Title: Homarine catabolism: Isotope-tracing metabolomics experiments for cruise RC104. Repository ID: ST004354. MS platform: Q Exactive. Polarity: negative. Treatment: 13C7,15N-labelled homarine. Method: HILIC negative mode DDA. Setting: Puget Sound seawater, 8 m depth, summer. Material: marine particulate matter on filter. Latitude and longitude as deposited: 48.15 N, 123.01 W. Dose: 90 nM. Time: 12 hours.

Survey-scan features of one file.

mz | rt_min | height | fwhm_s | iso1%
61.000 | 9.99 | 1.3e5 | 7 | -
155.001 | 9.99 | 1.2e5 | 91 | -
61.001 | 10.11 | 1.4e5 | 17 | -
94.924 | 10.18 | 4.3e5 | 23 | -
61.017 | 10.20 | 9.8e4 | 15 | -
131.889 | 10.22 | 6.3e5 | 21 | -
61.115 | 10.22 | 1.0e5 | 11 | -
92.927 | 10.27 | 6.9e5 | 58 | -
94.924 | 10.27 | 4.8e5 | 5 | -
70.945 | 10.32 | 6.3e5 | 42 | -
248.051 | 10.32 | 1.4e5 | 50 | 15
106.040 | 10.36 | 1.9e6 | 22 | 5
107.035 | 10.36 | 3.4e5 | 20 | -
132.056 | 10.36 | 2.4e5 | 11 | 6
145.051 | 10.36 | 1.6e5 | 20 | 7
154.017 | 10.36 | 1.4e5 | 50 | -
92.024 | 10.36 | 1.2e5 | 21 | -
148.051 | 10.36 | 1.1e5 | 9 | -
133.051 | 10.36 | 9.5e4 | 10 | -
134.035 | 10.36 | 9.1e4 | 22 | -
131.035 | 10.36 | 8.8e4 | 16 | -
146.866 | 10.41 | 2.3e5 | 53 | -
72.942 | 10.51 | 4.7e5 | 41 | -
61.987 | 10.53 | 6.1e6 | 59 | -
74.939 | 10.53 | 1.2e5 | 42 | -
61.001 | 10.55 | 1.4e5 | 20 | -
117.018 | 10.55 | 1.1e5 | 55 | -
128.891 | 10.57 | 6.3e6 | 68 | -
289.069 | 10.60 | 9.9e4 | 16 | -
129.892 | 10.63 | 7.7e5 | 67 | -
130.888 | 10.65 | 7.1e6 | 68 | 11
155.910 | 10.65 | 2.0e6 | 86 | -
157.907 | 10.65 | 1.5e6 | 85 | -
159.904 | 10.65 | 3.0e5 | 85 | -
144.869 | 10.65 | 2.5e5 | 57 | -
113.923 | 10.67 | 1.1e5 | 34 | -
136.862 | 10.67 | 8.9e4 | 19 | -
134.882 | 10.69 | 3.8e5 | 55 | -
128.899 | 10.69 | 1.5e5 | 53 | -
61.115 | 10.69 | 1.1e5 | 5 | -
111.926 | 10.71 | 1.6e5 | 66 | -
96.968 | 10.76 | 1.4e7 | 71 | -
98.966 | 10.76 | 5.4e6 | 73 | -
110.925 | 10.77 | 1.3e6 | 71 | -
112.922 | 10.77 | 9.8e5 | 65 | -
156.911 | 10.77 | 2.4e5 | 86 | -
114.919 | 10.77 | 1.4e5 | 62 | -
61.017 | 10.77 | 1.1e5 | 8 | -
145.051 | 10.77 | 1.1e5 | 22 | -
186.882 | 10.77 | 9.5e4 | 41 | -
98.973 | 10.79 | 9.5e4 | 60 | -
188.879 | 10.81 | 1.1e5 | 43 | -
126.902 | 10.83 | 2.1e5 | 64 | -
158.908 | 10.83 | 1.6e5 | 83 | -
245.043 | 10.83 | 1.6e5 | 29 | -
167.078 | 10.85 | 1.3e5 | 28 | -
206.845 | 10.85 | 8.9e4 | 39 | -
61.115 | 10.87 | 1.1e5 | 10 | -
61.017 | 10.87 | 9.7e4 | 33 | -
88.003 | 10.90 | 1.2e5 | 63 | -
224.811 | 10.92 | 1.7e5 | 23 | 27
61.001 | 10.92 | 1.4e5 | 15 | -
97.972 | 10.96 | 1.4e5 | 68 | -
222.814 | 10.96 | 1.0e5 | 20 | -
168.916 | 10.96 | 9.0e4 | 78 | -
92.959 | 11.00 | 7.8e5 | 82 | 12
108.936 | 11.00 | 1.9e5 | 43 | -
61.001 | 11.00 | 1.3e5 | 11 | -
170.913 | 11.00 | 9.1e4 | 50 | -
164.839 | 11.06 | 1.5e5 | 20 | -
61.017 | 11.06 | 9.2e4 | 7 | -
162.841 | 11.08 | 1.3e5 | 26 | -
145.051 | 11.08 | 8.9e4 | 10 | -
75.993 | 11.12 | 1.6e5 | 20 | -
162.838 | 11.14 | 8.3e5 | 24 | 3
160.841 | 11.14 | 8.3e5 | 24 | -
134.865 | 11.14 | 1.0e5 | 101 | -
170.832 | 11.16 | 1.8e5 | 14 | -
199.804 | 11.16 | 1.6e5 | 15 | -
168.835 | 11.16 | 1.1e5 | 15 | -
150.949 | 11.16 | 1.1e5 | 17 | -
172.829 | 11.16 | 9.4e4 | 14 | 7
197.807 | 11.19 | 3.3e5 | 15 | -
132.867 | 11.19 | 3.2e5 | 102 | -
195.810 | 11.19 | 2.3e5 | 13 | -
134.864 | 11.19 | 1.8e5 | 101 | -
214.081 | 11.23 | 1.1e5 | 44 | -
129.018 | 11.32 | 9.1e4 | 23 | -
76.969 | 11.34 | 2.0e5 | 10 | -
124.006 | 11.37 | 4.2e5 | 15 | 2
132.983 | 11.39 | 7.5e5 | 193 | -
115.002 | 11.39 | 2.9e5 | 42 | -
128.031 | 11.39 | 2.0e5 | 16 | -
61.115 | 11.48 | 1.3e5 | 5 | -
94.979 | 11.49 | 7.3e6 | 25 | 0
74.992 | 11.49 | 2.3e6 | 204 | -
134.981 | 11.49 | 2.2e5 | 191 | -
61.000 | 11.49 | 1.6e5 | 6 | -
61.017 | 11.49 | 1.6e5 | 5 | -
76.969 | 11.51 | 4.4e5 | 21 | -
